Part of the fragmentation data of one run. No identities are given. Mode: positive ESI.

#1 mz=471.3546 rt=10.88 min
148.1294 19
150.1028 21
153.0984 19
165.0882 17
173.0615 17
173.1319 21
175.1490 19
183.0869 17
185.1373 17
188.0284 19
191.0578 16
191.1512 20
197.1921 17
198.1255 32
203.1881 19
219.1414 16
233.1137 18
236.1799 17
237.1615 16
240.2726 16
243.1745 24
296.3211 17
310.1171 18
312.1830 18
321.2841 110
323.2851 32
327.2477 18
338.1972 17
355.2298 19
356.2151 19
430.0846 16
434.3203 22
444.2272 18
455.3673 26
469.3178 26
471.3540 999

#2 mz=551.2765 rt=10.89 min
120.0858 11
253.1442 9
408.2351 11
409.2334 16
421.2429 11
422.2132 8
422.2579 11
423.2654 46
424.2603 11
435.2279 27
436.2315 15
449.2411 24
450.2445 16
451.2580 47
452.2588 23
463.2245 25
465.2533 10
477.2421 14
478.2397 12
479.2325 9
480.2534 15
490.2375 9
495.2859 128
496.2899 39
497.2889 9
507.2423 19
508.2525 40
509.2623 12
522.2703 29
523.2819 418
524.2849 158
525.2886 35
533.2639 16
536.2526 72
537.2589 24
551.2762 999

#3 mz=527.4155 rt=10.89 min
95.0849 167
98.9768 314
107.0881 156
109.1035 141
123.1187 247
135.1186 106
137.1374 187
145.1758 87
147.1252 118
149.1364 251
159.1183 148
161.1374 120
163.1465 108
168.1053 85
168.1234 76
175.1484 126
177.1232 183
189.1249 538
189.2050 82
198.1318 999
199.1406 114
203.1399 107
206.2112 81
207.1374 116
231.2210 126
269.2695 79
287.2802 91
321.2416 81
335.2340 114
358.2711 783
358.7739 299
359.2702 135
360.2633 78
377.2438 355
378.2461 134
393.1970 77

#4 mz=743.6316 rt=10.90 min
95.0891 11
137.8649 12
179.1226 13
198.1275 12
203.0393 18
215.0376 11
273.1913 12
281.2516 13
286.0204 11
300.1521 14
321.2487 24
337.7477 11
346.2095 12
350.2080 12
357.1871 14
358.2758 16
364.7291 12
376.1796 11
387.4392 12
404.2236 30
404.2653 14
405.2430 23
407.3071 17
409.2694 12
413.0097 13
426.3784 15
443.2713 12
444.0974 12
445.3381 12
446.3336 15
564.9142 12
630.0759 11
725.6235 12
741.4942 15
741.5981 11
743.6326 999

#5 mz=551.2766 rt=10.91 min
393.2126 10
407.2299 9
408.2388 17
421.2082 18
421.2464 9
422.2527 12
423.2617 35
424.2635 13
435.2229 26
436.2338 31
449.2465 22
450.2480 20
451.2566 54
452.2595 17
463.2218 21
464.2286 13
477.2396 14
478.2445 13
479.2457 14
480.2606 15
495.2856 118
496.2841 29
497.2949 13
505.2730 14
507.2491 23
508.2552 31
509.2601 16
522.2681 34
523.2800 396
524.2837 170
525.2880 30
533.2605 13
535.2472 15
536.2512 51
537.2548 24
551.2760 999

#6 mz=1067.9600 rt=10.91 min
95.0891 240
107.0881 255
109.1035 704
121.1028 454
123.1189 325
135.1192 628
137.1347 392
147.1193 196
149.1352 999
151.1504 235
161.1354 257
163.1511 779
165.1655 193
175.1518 298
177.1668 753
179.1822 212
189.1663 431
191.1818 533
203.1826 379
205.1984 559
217.1985 478
219.2152 271
229.1988 208
231.2142 443
245.2308 345
257.2325 242
259.2473 301
271.2457 233
273.2632 231
285.2630 190
287.2812 182
327.3099 192
341.3281 225
887.8501 939
888.8552 718
889.8586 267

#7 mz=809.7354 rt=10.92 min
95.0881 291
107.0882 221
109.1034 599
121.1035 372
123.1192 467
133.1032 160
135.1185 650
137.1350 497
147.1192 243
149.1352 999
150.1384 173
151.1514 235
161.1349 372
163.1503 723
165.1664 266
173.1336 162
175.1505 274
177.1662 672
189.1667 333
191.1830 427
203.1825 398
205.1982 362
217.1987 334
219.2142 190
231.2158 244
243.2165 163
245.2318 187
257.2332 214
259.2470 160
271.2484 184
273.2621 196
277.2568 252
299.2793 151
471.3526 208
701.6713 781
702.6763 464

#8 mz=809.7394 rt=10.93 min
95.0885 292
107.0882 270
109.1035 692
111.1184 161
119.0881 164
121.1037 399
123.1192 679
133.1037 167
135.1188 721
137.1355 434
147.1193 219
149.1352 999
151.1511 269
161.1354 396
163.1512 812
165.1670 185
173.1354 148
175.1511 299
177.1671 858
179.1824 198
189.1666 298
191.1820 571
203.1836 424
205.1983 378
217.1984 524
219.2140 176
231.2142 290
245.2307 226
259.2457 204
273.2635 224
277.2578 269
305.2894 175
315.3095 148
341.3264 133
701.6736 770
702.6762 442

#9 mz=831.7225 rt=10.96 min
377.2416 6
531.3796 7
829.7051 51
831.7224 999

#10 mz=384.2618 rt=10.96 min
93.0693 31
103.0570 54
104.0629 27
115.0566 27
117.0714 33
121.0672 24
123.0482 44
129.0711 37
131.0525 181
132.0578 24
133.0621 29
135.0467 999
136.0502 124
137.0630 23
145.0683 64
145.1031 28
147.0850 40
149.0624 79
154.1274 29
159.0477 32
161.0633 128
162.0684 40
163.0786 28
163.1548 26
165.0958 26
166.1262 32
171.0834 41
173.0621 54
175.0779 75
185.0627 32
187.0764 76
201.0972 43
211.1189 24
283.1752 77
382.2471 39
384.2597 263

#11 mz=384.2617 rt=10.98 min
103.0566 69
107.0506 30
117.0740 47
123.0459 54
131.0520 222
132.0555 22
135.0471 999
136.0499 100
143.0509 21
145.0678 60
145.1047 20
147.0818 35
149.0625 36
157.0672 46
159.0466 26
161.0628 125
163.0771 33
166.1277 26
171.0806 27
173.0633 45
175.0777 54
185.0638 22
187.0786 67
197.0976 26
201.0943 23
283.1737 44
311.1681 54
384.2618 232

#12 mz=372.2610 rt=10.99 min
98.0999 58
112.0777 174
121.0741 20
131.0510 23
133.0691 24
135.0464 999
136.0504 113
140.1075 23
145.0703 33
147.1185 49
154.1251 75
159.0866 28
168.1418 21
171.0815 22
175.0824 25
177.0921 66
182.1564 28
183.0762 24
187.0822 25
191.1046 22
196.1710 23
250.2196 129
251.2213 38
271.1713 26
287.1689 31
372.2619 484

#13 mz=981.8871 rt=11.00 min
95.0883 430
109.1038 468
121.1043 338
123.1197 634
135.1197 380
137.1346 474
147.1212 198
149.1350 999
151.1504 221
161.1359 230
163.1510 565
165.1644 283
175.1511 247
177.1672 505
179.1818 179
189.1682 308
191.1832 514
193.1985 230
203.1834 309
205.2004 581
217.2011 374
219.2132 299
231.2153 363
245.2299 283
259.2460 207
271.2454 305
273.2650 286
313.2943 253
341.3301 259
367.3412 196
409.3975 207
491.4743 190
531.5049 193
819.7894 966
820.7956 645
821.7933 215

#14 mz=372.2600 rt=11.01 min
59.9876 28
98.0981 88
100.9968 28
109.1048 33
112.0774 151
113.0831 33
119.0878 27
122.0684 30
123.9776 26
127.1016 46
131.0527 39
135.0466 999
136.0490 165
140.0697 26
140.1071 34
145.0692 53
146.0731 27
147.0782 38
149.0888 30
154.1238 42
155.1291 34
157.0678 26
159.0838 31
159.1497 29
165.1314 28
177.0947 41
182.1595 28
196.1711 64
229.1276 30
243.1838 28
250.2204 189
272.1670 27
283.2668 27
287.1709 33
342.2445 55
372.2607 578

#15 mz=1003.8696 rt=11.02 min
101.0708 38
130.0663 41
149.0961 44
155.0710 37
165.0906 67
203.1397 38
288.0542 46
293.2425 47
319.2812 39
325.1256 42
362.1216 44
373.1756 39
401.1664 38
410.3273 38
458.1470 42
459.3391 38
513.3421 40
520.2967 38
525.3035 47
539.0663 59
539.2463 38
583.2542 40
589.3958 38
602.5071 44
618.2438 49
628.2005 40
639.1587 39
646.4865 41
647.4471 38
667.3383 40
764.7365 47
839.0800 44
867.4664 53
879.6451 38
896.6166 38
1003.8706 999

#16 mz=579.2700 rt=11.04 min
435.2183 22
447.2252 32
489.2728 40
506.2395 42
507.2396 21
507.2850 30
535.2798 999
536.2820 337
537.2893 132
538.2914 33
579.2688 29

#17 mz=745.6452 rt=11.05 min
151.1196 19
159.0778 15
169.1064 15
177.1165 16
181.1118 23
183.1187 17
193.1265 38
203.0346 22
227.1817 15
295.1786 18
299.1364 25
301.1129 16
303.2864 15
308.3057 15
335.2637 16
361.2735 19
373.2351 18
377.1484 20
377.2512 28
384.2405 15
404.2572 15
406.2448 39
433.2654 15
441.7159 16
451.2657 15
464.1094 20
547.2670 18
578.1642 24
674.8605 18
689.2269 18
743.2289 16
743.4872 21
743.6242 190
743.7049 31
743.7784 21
745.6435 999

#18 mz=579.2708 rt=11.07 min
489.2740 34
506.2405 30
507.2852 21
517.2681 25
535.2806 999
536.2833 333
537.2935 346
538.2971 91

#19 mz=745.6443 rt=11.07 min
109.0907 19
121.0952 18
173.1290 23
186.1493 17
199.1169 19
226.0060 21
243.2144 23
294.2064 20
324.2944 19
339.2916 31
343.2355 20
347.2749 17
350.1777 18
373.3046 18
377.1432 45
378.1787 18
395.1659 28
395.2162 51
407.2503 21
415.2987 30
427.2921 29
432.2119 17
438.3097 22
439.3007 23
449.2917 18
483.3353 17
484.3978 17
538.1940 21
547.2800 22
567.6995 20
578.1625 63
579.1614 20
664.9574 19
743.4603 22
743.6360 155
745.6450 999

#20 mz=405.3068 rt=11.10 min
123.0829 45
151.0782 999
152.0817 129
177.0926 28
191.1092 120
192.1129 35
205.1251 39

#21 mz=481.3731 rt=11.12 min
80.9750 92
91.0530 86
119.0894 132
121.1107 83
133.1056 154
135.1190 134
140.0659 87
149.1378 165
153.1264 84
160.0219 87
163.1556 91
165.0929 162
166.0701 88
178.1313 92
184.9877 92
189.1225 88
237.1107 84
241.1964 88
249.2373 105
277.2186 102
283.2499 84
311.1676 91
321.2773 88
324.7097 106
326.1800 93
347.2342 86
370.2767 97
381.2891 90
395.2913 102
397.3088 241
398.3228 91
434.2699 87
464.3710 101
466.3092 131
479.3521 182
481.3715 999

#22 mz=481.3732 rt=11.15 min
54.9706 95
95.0870 150
109.1058 107
113.0948 92
123.1186 94
135.1237 200
138.8583 101
140.0751 115
151.0738 106
152.1160 134
155.0869 88
165.0952 256
175.1566 97
176.1191 137
177.0923 89
189.1281 97
196.0990 98
197.1917 101
199.1477 110
201.1324 97
203.1197 95
211.0690 88
235.1697 100
277.2284 116
312.1957 109
319.2675 174
320.2681 134
332.1774 122
397.3223 177
398.3125 91
411.3221 119
451.1841 100
451.3739 150
462.4283 110
479.3540 119
481.3772 999

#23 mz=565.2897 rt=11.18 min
97.1077 49
98.1072 46
145.1050 66
148.9844 45
160.0773 46
173.0793 52
180.0333 49
193.0215 46
225.0467 54
225.0955 55
231.1811 48
239.1797 49
246.0904 50
247.1705 52
248.0557 46
256.0459 46
282.0970 46
302.1592 45
309.1827 56
335.2677 68
342.9324 46
356.8526 48
385.0868 46
397.2898 46
402.1103 52
411.3695 54
438.1350 46
439.1925 56
443.3220 55
446.2254 51
477.2464 50
500.1411 65
505.2575 63
506.2783 50
548.2831 47
565.2907 999

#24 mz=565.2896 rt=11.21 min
142.9375 48
143.0349 44
145.9691 46
157.9939 54
163.1116 46
173.1379 72
175.1551 44
189.1223 43
196.1432 56
229.1421 48
233.1159 43
260.9285 45
267.1234 43
277.1207 43
280.1270 43
280.1567 45
290.1287 50
300.1461 44
314.1123 45
330.1406 44
334.1615 46
345.1587 45
348.3234 97
349.1846 48
352.2035 44
421.2005 50
447.2564 48
450.3297 44
466.2439 44
476.2070 55
492.2570 64
498.3758 48
500.4166 44
506.2787 88
563.2587 44
565.2900 999

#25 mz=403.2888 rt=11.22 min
112.0738 74
123.0825 67
123.1185 65
129.0930 70
135.9232 67
139.0758 71
139.9988 68
149.0516 64
151.0782 999
171.0218 72
172.0475 64
177.0941 129
178.1735 64
191.1078 182
196.9905 67
202.1659 76
202.9947 80
203.1805 68
205.0475 65
207.1277 72
219.1111 64
224.0465 63
225.1368 79
229.1361 65
230.1120 63
255.2122 72
259.0645 75
266.1982 72
268.1687 65
282.2300 70
285.1725 136
303.1876 70
337.1660 64
343.2606 78
386.2786 93
403.2868 147

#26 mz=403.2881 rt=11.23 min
58.0497 98
103.0807 91
121.0293 86
126.9787 98
135.9247 174
137.0603 123
149.0946 100
151.0778 999
151.1010 134
151.9456 145
152.0829 130
162.0648 84
165.0926 86
170.1209 98
173.0161 86
174.9669 86
177.0290 107
177.0926 266
178.0991 131
181.0222 101
188.1257 100
190.0243 94
191.1112 219
203.1058 116
207.1476 113
209.1407 91
217.0416 94
257.0545 91
261.1340 93
285.1769 232
303.1832 280
304.1624 116
309.1994 97
347.0482 87
386.3039 167
403.2901 428

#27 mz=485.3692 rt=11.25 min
107.9957 29
109.1015 30
117.0736 23
127.8494 27
143.1825 31
147.1206 25
152.1157 26
163.1498 34
165.1008 25
176.0045 24
177.1271 25
188.9420 31
189.1689 24
193.2008 24
196.0460 25
200.0321 45
201.1677 34
209.1358 25
284.0732 26
303.1825 25
315.2865 27
318.2408 26
321.2819 77
321.3297 50
322.2847 33
356.1691 27
385.1995 25
397.2872 29
412.6774 27
465.4077 31
468.3509 24
482.3772 60
482.8454 32
483.3499 102
483.3798 66
485.3691 999

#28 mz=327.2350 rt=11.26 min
78.9839 109
93.0703 102
111.0787 93
121.0688 98
121.1081 117
139.9871 115
142.9994 120
145.1036 100
163.1473 106
165.0009 102
165.1184 118
174.9960 100
187.1485 131
188.0769 111
189.0486 215
191.0080 115
199.1082 108
211.0530 95
213.7715 102
213.8674 120
226.1730 93
227.0558 95
239.7761 120
247.0264 118
253.1846 98
255.2542 111
256.0201 124
257.1536 93
260.1138 93
269.2003 104
285.1724 100
290.1729 118
303.1876 91
307.2455 113
311.0761 97
327.2340 999

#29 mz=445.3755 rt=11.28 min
136.0784 23
137.0987 49
149.0989 21
165.0937 999
166.0971 102
177.0935 60
189.0941 36
191.1116 33
203.1094 169
204.1120 32
205.1250 26
217.1236 30
231.1402 26

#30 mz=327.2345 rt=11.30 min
98.0639 87
107.0914 107
115.0415 78
121.0907 74
123.0850 89
132.9679 89
143.0066 78
157.1034 98
165.1159 75
173.1001 98
173.1341 94
175.0092 94
184.9741 88
190.1299 74
193.1291 76
194.9538 79
201.1245 98
221.1553 88
226.1702 85
230.2028 78
244.0769 79
244.3005 78
247.1797 75
256.9243 84
263.8848 84
268.1839 74
276.0962 75
279.0868 91
283.1081 88
285.0760 94
285.1666 95
308.2779 98
309.2384 95
325.1396 82
325.2156 97
327.2363 999

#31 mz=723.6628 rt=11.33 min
95.0870 363
107.0872 297
109.1036 845
111.1196 154
121.1027 545
123.1186 697
133.1037 133
135.1191 690
137.1349 544
147.1193 243
149.1349 999
150.1386 144
151.1501 247
161.1339 273
163.1504 738
165.1650 238
175.1509 290
177.1660 650
189.1660 404
191.1810 469
203.1824 399
205.1974 312
217.1981 374
219.2155 193
231.2139 323
245.2295 212
247.2443 206
259.2465 149
273.2616 145
313.2934 133
315.3079 135
327.3122 167
341.3264 169
477.4557 149
615.5957 759
616.6013 353

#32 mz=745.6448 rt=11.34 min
110.0734 6
118.0931 6
125.0998 8
133.0939 6
138.1050 6
160.1249 6
194.1967 7
238.1199 6
268.0893 8
289.0532 6
301.1618 6
301.2216 7
311.1497 6
318.1273 6
325.1811 6
375.2076 8
375.2546 12
376.2573 6
380.4003 6
393.2630 13
394.2898 6
439.2752 7
485.3557 6
505.6822 6
528.6353 6
533.6745 7
535.4368 6
568.0635 6
586.0311 8
655.0853 9
655.8284 6
664.0496 6
711.5014 7
727.6371 7
743.3931 8
745.6445 999

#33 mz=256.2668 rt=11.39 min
98.9733 111
99.9704 99
100.0738 137
107.0886 97
115.9663 102
116.9724 123
117.9591 102
120.0364 88
125.0998 99
128.1056 88
131.0926 147
134.1048 107
135.1149 107
156.8915 158
157.1057 121
158.1538 107
170.1028 107
172.1701 152
174.8618 114
175.8752 121
178.9225 99
185.0982 90
189.8775 87
192.8758 201
196.1210 95
199.1641 113
200.1950 125
203.8880 102
205.1585 90
210.8922 104
228.1532 133
228.1802 102
230.0064 97
230.8785 116
250.7234 102
256.2677 999

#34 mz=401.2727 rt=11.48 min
90.9538 126
102.0701 113
105.0761 123
108.0906 111
111.1204 147
119.0887 180
121.1031 275
125.9705 139
126.0932 121
133.1037 197
133.9283 132
149.1366 136
151.0754 123
157.1106 119
161.1324 169
164.0726 111
187.0803 119
189.1632 126
205.0189 117
205.1185 128
209.9262 124
229.0998 115
234.9921 136
249.1928 119
257.2311 158
258.2255 113
270.8658 136
283.1422 117
298.2598 132
321.2510 115
341.2437 364
376.3824 113
384.3380 141
399.2180 141
399.4590 137
401.2723 999

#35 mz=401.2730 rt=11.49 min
53.0149 75
107.0842 73
109.1021 111
121.0687 77
133.1007 73
137.1395 73
139.0080 102
147.1223 77
149.1310 79
151.1195 76
161.1324 81
172.1701 79
175.1527 125
177.1779 70
186.9308 104
194.0996 78
196.1432 78
201.1589 146
201.9952 72
213.1237 69
217.1324 71
221.1490 79
224.0881 70
225.1278 71
229.2052 81
231.1081 79
238.0308 70
254.1310 78
256.9781 72
298.2118 73
315.1453 71
327.2932 80
341.2546 122
344.2323 78
355.3354 99
401.2747 999

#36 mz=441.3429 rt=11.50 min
95.0879 184
105.0714 156
107.0882 228
109.1029 272
119.0879 327
121.1023 256
133.1041 315
135.1195 223
137.1347 177
147.1191 147
149.1341 494
151.0774 137
153.0925 119
159.1212 141
161.1360 186
163.1505 237
165.0944 291
175.1523 260
177.1672 138
187.1511 211
189.1660 999
190.1709 224
191.1059 115
191.1803 400
201.1650 370
202.1690 108
203.1825 707
204.1846 176
205.1989 199
213.1652 148
215.1806 232
247.1704 119
249.1883 123
261.1851 117
395.3406 107
439.3592 162

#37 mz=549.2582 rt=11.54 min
293.1831 61
294.1784 18
300.1943 18
311.1942 101
312.2031 46
329.2076 33
392.2063 18
419.1938 33
420.2402 29
421.2438 61
422.2567 23
433.2099 82
434.2022 26
434.2332 18
447.2264 25
448.2295 42
449.2389 60
461.2056 25
462.2048 24
475.2242 41
476.2308 21
478.2417 19
492.2677 19
493.2677 77
494.2684 48
494.3008 17
504.2515 21
506.2459 21
521.2627 370
522.2651 159
522.3336 24
523.2730 48
546.4995 30
546.5674 20
547.3829 19
549.2587 999

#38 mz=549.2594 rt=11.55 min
293.1855 57
303.2308 22
311.1909 83
312.1937 23
329.2059 45
419.2110 21
420.2390 40
421.2462 91
422.2488 31
433.2079 109
434.2159 39
436.2432 21
447.2312 35
448.2283 28
449.2422 62
461.2040 45
462.2045 25
463.2291 24
475.2202 22
476.2251 36
477.2227 27
492.2259 41
493.2681 95
494.2741 66
495.2742 28
505.2661 26
509.2594 25
520.2479 21
521.2651 474
522.2668 150
523.2721 88
524.2761 32
546.4965 32
547.3647 23
547.3962 52
549.2587 999

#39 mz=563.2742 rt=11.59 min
107.0886 60
129.9798 64
135.1426 62
141.9719 61
163.1487 61
166.0826 64
174.9946 75
187.0695 67
190.0885 59
226.0473 61
251.1453 64
275.2477 59
285.0469 72
285.1796 94
287.2006 58
288.2087 58
306.2496 59
308.1617 64
311.2018 124
363.2412 67
376.6719 58
408.7494 65
427.9133 68
448.2567 58
456.3139 65
470.7270 90
490.2439 79
492.2154 73
500.1492 79
504.2542 87
505.2702 78
528.3105 58
544.1461 79
560.3529 69
561.4077 148
563.2726 999

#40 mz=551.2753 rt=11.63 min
421.2098 9
422.2162 8
422.2523 18
423.2595 24
424.2602 10
435.2270 46
436.2271 7
449.2429 18
450.2430 17
451.2550 15
452.2569 9
463.2209 25
464.2264 14
477.2413 11
478.2451 15
479.2505 7
489.2357 7
490.2384 8
494.2384 24
495.2838 62
496.2871 21
505.2707 25
508.2462 8
521.2630 15
522.2502 15
522.2667 9
523.2797 324
523.3522 22
524.2814 110
524.3738 12
525.2864 28
533.2639 10
534.2740 7
549.2599 30
549.3769 9
551.2751 999

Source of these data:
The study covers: Homo sapiens, Rattus norvegicus
Mass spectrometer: maXis
Preparation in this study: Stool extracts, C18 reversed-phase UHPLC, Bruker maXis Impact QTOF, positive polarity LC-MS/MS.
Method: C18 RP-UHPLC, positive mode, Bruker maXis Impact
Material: stool
Study: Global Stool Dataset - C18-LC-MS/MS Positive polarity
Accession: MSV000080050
